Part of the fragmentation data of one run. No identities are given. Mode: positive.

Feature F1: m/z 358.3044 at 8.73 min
ms2 = {136.071: 124, 159.102: 107, 184.961: 115, 223.095: 167, 228.903: 127, 230.150: 124, 244.208: 141, 246.199: 113, 258.188: 144, 287.183: 118, 294.973: 150, 317.172: 124, 328.177: 110, 328.256: 121, 329.263: 144, 333.226: 173, 342.202: 127, 342.277: 248, 343.288: 110, 344.651: 139, 356.233: 127, 358.309: 999}

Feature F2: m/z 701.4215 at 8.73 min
ms2 = {101.051: 361, 200.137: 298, 221.081: 333, 226.951: 532, 228.142: 312, 256.183: 305, 269.179: 326, 270.150: 305, 285.022: 383, 293.145: 354, 302.135: 312, 307.091: 283, 417.303: 290, 436.266: 319, 451.348: 376, 642.353: 411, 645.369: 999, 646.368: 758, 659.332: 305, 672.425: 347, 698.489: 290, 699.614: 319}

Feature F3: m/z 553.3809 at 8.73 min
ms2 = {57.019: 304, 66.047: 261, 108.076: 266, 151.057: 326, 151.138: 244, 186.134: 266, 199.091: 331, 235.173: 266, 298.349: 516, 313.180: 364, 328.223: 304, 338.969: 255, 374.264: 288, 411.945: 244, 441.215: 456, 497.275: 999, 498.283: 434, 535.428: 288, 550.626: 890, 551.355: 440, 551.426: 266, 551.638: 744}

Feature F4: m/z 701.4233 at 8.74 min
ms2 = {142.082: 120, 149.131: 109, 175.125: 110, 197.972: 103, 226.924: 97, 226.954: 159, 262.123: 88, 275.179: 80, 315.031: 86, 341.024: 88, 375.189: 97, 376.173: 82, 376.941: 92, 380.746: 92, 459.318: 84, 533.334: 84, 645.367: 120, 645.374: 144, 646.367: 86, 662.443: 90, 677.932: 92, 701.423: 999}

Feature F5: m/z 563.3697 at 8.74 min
ms2 = {95.079: 126, 122.095: 137, 140.889: 129, 158.959: 199, 202.167: 123, 226.949: 185, 233.233: 140, 254.212: 131, 276.994: 129, 387.792: 120, 392.218: 126, 395.184: 131, 495.248: 145, 497.377: 129, 506.702: 176, 521.380: 154, 524.431: 140, 560.064: 140, 561.359: 375, 561.394: 176, 561.516: 140, 563.377: 999}

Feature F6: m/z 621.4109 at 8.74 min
ms2 = {107.087: 131, 130.085: 117, 165.087: 131, 181.053: 131, 189.147: 125, 240.965: 177, 253.882: 117, 274.258: 142, 324.154: 117, 343.270: 133, 409.263: 128, 416.344: 128, 423.469: 131, 427.213: 125, 455.195: 122, 464.281: 133, 567.325: 128, 579.420: 152, 579.476: 122, 599.375: 133, 619.407: 220, 621.415: 999}

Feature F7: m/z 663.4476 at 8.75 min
ms2 = {108.082: 175, 182.901: 175, 285.923: 179, 303.175: 194, 311.284: 307, 327.080: 416, 340.132: 190, 345.209: 179, 359.288: 179, 383.148: 198, 408.273: 222, 439.201: 233, 495.267: 999, 495.337: 187, 496.284: 225, 536.667: 179, 551.327: 820, 552.317: 202, 563.366: 194, 608.394: 253, 635.430: 183, 661.488: 264}

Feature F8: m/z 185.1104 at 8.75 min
ms2 = {67.095: 418, 98.965: 173, 116.969: 345, 118.969: 336, 128.068: 509, 132.826: 272, 143.073: 400, 146.089: 336, 154.069: 363, 154.944: 136, 155.058: 726, 156.061: 454, 157.127: 154, 158.100: 400, 159.087: 309, 168.081: 436, 169.052: 327, 169.073: 454, 170.077: 999, 171.094: 908, 171.111: 227, 183.092: 363}

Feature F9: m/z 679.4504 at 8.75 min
ms2 = {117.083: 159, 139.108: 151, 147.118: 141, 300.278: 146, 311.311: 178, 349.218: 144, 391.253: 194, 399.144: 351, 424.949: 144, 439.200: 271, 455.201: 138, 496.263: 165, 511.260: 311, 512.259: 213, 551.325: 197, 567.324: 207, 607.385: 154, 608.396: 236, 623.374: 181, 677.448: 244, 677.467: 234, 679.456: 999}

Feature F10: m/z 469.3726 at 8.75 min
ms2 = {97.101: 756, 107.070: 528, 128.057: 656, 129.988: 999, 131.081: 613, 135.081: 585, 137.135: 742, 138.923: 656, 147.122: 613, 154.083: 542, 197.970: 656, 198.959: 542, 265.950: 927, 293.222: 714, 322.190: 542, 334.178: 556, 334.237: 599, 367.304: 613, 381.173: 785, 397.181: 571, 466.536: 542, 467.327: 984}

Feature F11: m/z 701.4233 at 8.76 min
ms2 = {73.013: 74, 125.090: 72, 175.086: 84, 185.104: 77, 227.962: 74, 232.911: 75, 266.161: 75, 291.137: 78, 299.090: 72, 312.289: 78, 320.135: 75, 459.320: 97, 497.337: 72, 521.341: 87, 533.050: 87, 589.312: 74, 645.356: 107, 669.950: 75, 699.441: 129, 699.499: 104, 699.556: 103, 701.429: 999}

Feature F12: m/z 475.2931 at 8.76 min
ms2 = {119.084: 152, 135.003: 205, 137.127: 163, 138.031: 182, 145.099: 190, 162.046: 182, 194.085: 163, 205.760: 228, 251.043: 999, 252.048: 175, 303.165: 232, 307.107: 627, 308.099: 201, 308.111: 186, 317.176: 156, 328.267: 144, 337.216: 163, 363.161: 270, 364.164: 220, 429.283: 148, 443.278: 179, 473.351: 395}

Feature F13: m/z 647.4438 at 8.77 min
ms2 = {131.045: 221, 164.145: 259, 215.100: 250, 215.179: 211, 242.959: 293, 293.151: 235, 294.058: 211, 348.178: 250, 363.208: 216, 413.162: 221, 435.231: 221, 452.431: 221, 496.450: 250, 535.312: 221, 540.150: 221, 545.353: 211, 592.398: 235, 596.339: 226, 645.161: 380, 645.362: 999, 645.489: 235, 647.443: 653}

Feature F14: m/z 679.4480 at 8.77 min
ms2 = {114.089: 126, 133.980: 121, 148.117: 147, 172.982: 129, 267.048: 208, 306.906: 124, 377.150: 124, 455.202: 226, 489.358: 124, 495.252: 321, 495.306: 137, 511.253: 318, 512.255: 158, 567.190: 142, 567.312: 260, 568.333: 139, 623.402: 129, 640.432: 126, 649.861: 168, 676.511: 124, 677.438: 263, 679.455: 999}

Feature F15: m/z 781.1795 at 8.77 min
ms2 = {91.127: 253, 122.095: 911, 123.099: 375, 208.036: 473, 224.066: 263, 266.996: 253, 281.044: 297, 299.056: 590, 324.990: 249, 356.068: 312, 357.046: 263, 371.089: 249, 439.196: 307, 495.268: 249, 551.326: 273, 613.418: 278, 666.744: 244, 727.958: 244, 778.602: 268, 779.494: 351, 779.538: 507, 781.182: 999}

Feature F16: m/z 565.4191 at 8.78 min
ms2 = {122.096: 82, 129.984: 77, 161.917: 74, 174.128: 88, 223.131: 74, 227.055: 70, 282.267: 75, 295.127: 70, 332.220: 77, 363.295: 75, 369.203: 72, 390.226: 69, 438.243: 75, 474.723: 69, 517.345: 75, 528.821: 82, 550.542: 105, 562.467: 72, 562.857: 137, 563.225: 70, 563.372: 999, 563.541: 72}

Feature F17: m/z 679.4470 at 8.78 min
ms2 = {210.189: 382, 254.968: 397, 291.891: 367, 343.075: 705, 345.024: 411, 361.154: 360, 364.985: 419, 399.128: 478, 439.197: 625, 455.197: 919, 495.271: 816, 496.268: 456, 511.251: 999, 551.302: 478, 607.389: 529, 614.542: 397, 623.365: 529, 658.434: 448, 676.697: 485, 677.449: 904, 677.772: 676, 677.928: 360}

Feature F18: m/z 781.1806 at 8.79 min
ms2 = {122.095: 265, 211.200: 138, 223.061: 120, 224.060: 125, 225.059: 120, 247.726: 138, 285.999: 113, 290.114: 116, 300.058: 181, 315.194: 120, 331.216: 136, 341.028: 122, 356.069: 231, 429.116: 111, 438.756: 127, 495.267: 140, 513.013: 140, 541.854: 129, 657.949: 125, 707.424: 122, 779.272: 136, 781.188: 999}

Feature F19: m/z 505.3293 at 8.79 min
ms2 = {96.887: 162, 107.962: 120, 142.058: 117, 148.117: 129, 159.112: 144, 175.141: 162, 184.879: 135, 207.150: 126, 212.138: 180, 228.924: 123, 233.236: 120, 244.115: 117, 254.031: 165, 310.262: 169, 327.258: 132, 436.823: 165, 440.981: 135, 468.378: 123, 501.158: 129, 503.329: 205, 503.421: 232, 505.331: 999}

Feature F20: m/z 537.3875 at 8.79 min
ms2 = {109.098: 649, 122.096: 649, 147.065: 688, 158.957: 558, 161.097: 765, 186.890: 597, 190.862: 532, 197.972: 506, 250.796: 519, 284.293: 519, 301.169: 688, 318.794: 999, 363.781: 519, 391.206: 532, 391.234: 532, 392.228: 804, 395.279: 675, 410.774: 506, 499.306: 506, 520.242: 584, 535.414: 545, 537.386: 753}

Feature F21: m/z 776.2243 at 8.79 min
ms2 = {210.157: 185, 211.785: 208, 223.061: 178, 224.060: 285, 225.038: 571, 281.047: 470, 282.054: 470, 287.004: 357, 299.063: 681, 300.060: 289, 325.999: 178, 341.014: 460, 342.013: 285, 343.010: 188, 355.067: 999, 356.071: 246, 357.067: 185, 359.023: 292, 361.022: 204, 429.090: 243, 430.088: 360, 475.265: 182}

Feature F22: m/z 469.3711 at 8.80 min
ms2 = {132.054: 493, 132.079: 533, 196.033: 533, 197.971: 559, 228.106: 440, 233.151: 413, 237.161: 426, 242.962: 506, 268.201: 453, 314.180: 573, 324.323: 453, 340.261: 706, 343.178: 426, 412.305: 559, 421.232: 453, 451.340: 493, 453.410: 506, 467.299: 453, 467.338: 639, 467.370: 440, 467.400: 426, 469.369: 999}

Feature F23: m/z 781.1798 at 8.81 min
ms2 = {122.096: 462, 123.102: 91, 149.036: 93, 164.043: 108, 207.036: 190, 266.012: 93, 266.996: 137, 268.002: 157, 281.054: 112, 282.047: 146, 301.055: 142, 341.015: 113, 344.149: 103, 356.064: 146, 357.905: 103, 358.062: 117, 361.021: 215, 417.023: 103, 760.970: 100, 779.208: 105, 779.498: 93, 781.183: 999}

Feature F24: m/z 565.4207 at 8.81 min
ms2 = {109.105: 154, 123.099: 164, 133.102: 140, 137.127: 154, 149.136: 161, 184.066: 164, 198.137: 147, 216.925: 150, 226.947: 380, 402.998: 178, 405.279: 144, 407.919: 192, 436.537: 144, 523.372: 188, 523.548: 161, 525.380: 192, 541.845: 192, 562.367: 212, 563.378: 999, 563.523: 144, 563.877: 147, 565.418: 530}

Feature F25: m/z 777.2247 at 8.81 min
ms2 = {207.030: 380, 223.064: 701, 225.040: 438, 266.999: 698, 267.998: 359, 281.051: 739, 282.051: 257, 283.041: 219, 285.009: 431, 297.082: 226, 299.062: 999, 300.061: 222, 341.019: 486, 343.013: 325, 355.069: 927, 356.068: 626, 357.067: 568, 359.026: 222, 360.026: 236, 371.101: 561, 372.107: 349, 429.089: 383}

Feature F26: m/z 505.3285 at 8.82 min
ms2 = {95.093: 259, 109.096: 272, 111.041: 253, 111.118: 329, 162.031: 247, 174.092: 329, 184.884: 531, 218.053: 278, 219.215: 316, 237.131: 253, 253.182: 291, 261.164: 285, 268.116: 253, 306.139: 285, 331.271: 247, 360.361: 253, 389.197: 259, 467.323: 247, 489.404: 310, 491.381: 303, 498.430: 247, 505.335: 999}

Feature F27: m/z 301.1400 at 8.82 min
ms2 = {91.055: 500, 122.101: 389, 173.106: 455, 174.092: 477, 176.916: 444, 184.020: 400, 184.112: 555, 185.127: 999, 189.063: 655, 197.108: 433, 198.130: 977, 202.150: 710, 212.236: 611, 213.149: 466, 218.185: 511, 223.146: 477, 244.118: 422, 253.106: 511, 254.155: 422, 255.146: 444, 298.292: 522, 299.207: 810}

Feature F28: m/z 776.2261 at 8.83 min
ms2 = {147.068: 179, 149.043: 276, 223.064: 500, 225.045: 570, 266.998: 199, 269.002: 177, 281.050: 747, 285.009: 300, 297.083: 304, 299.060: 508, 300.057: 157, 301.061: 167, 341.017: 445, 343.016: 169, 345.162: 175, 355.070: 999, 356.070: 495, 357.074: 280, 359.027: 340, 360.034: 179, 371.101: 159, 372.113: 165}

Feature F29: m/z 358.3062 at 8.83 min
ms2 = {134.029: 43, 174.094: 37, 186.023: 42, 187.983: 38, 189.120: 40, 202.127: 38, 212.147: 39, 230.151: 37, 244.169: 53, 245.164: 69, 258.192: 40, 270.147: 72, 282.116: 37, 302.252: 36, 327.247: 35, 328.261: 61, 329.262: 50, 342.199: 37, 342.274: 361, 343.279: 209, 356.296: 38, 358.309: 999}

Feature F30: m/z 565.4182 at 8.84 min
ms2 = {158.959: 106, 224.096: 102, 226.951: 94, 294.133: 104, 305.148: 85, 307.248: 119, 315.106: 97, 331.126: 94, 347.195: 106, 359.149: 94, 360.652: 145, 371.248: 102, 463.095: 106, 523.396: 131, 527.408: 116, 544.554: 92, 546.493: 97, 562.392: 102, 562.810: 131, 562.876: 114, 563.374: 999, 565.426: 327}

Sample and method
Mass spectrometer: maXis
Study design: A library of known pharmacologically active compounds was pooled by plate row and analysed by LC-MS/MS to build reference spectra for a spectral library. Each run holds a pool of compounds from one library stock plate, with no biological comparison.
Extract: methanol
Dose: 10 µM
Run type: standard
Dataset: NIH Pharmacologically Active Library
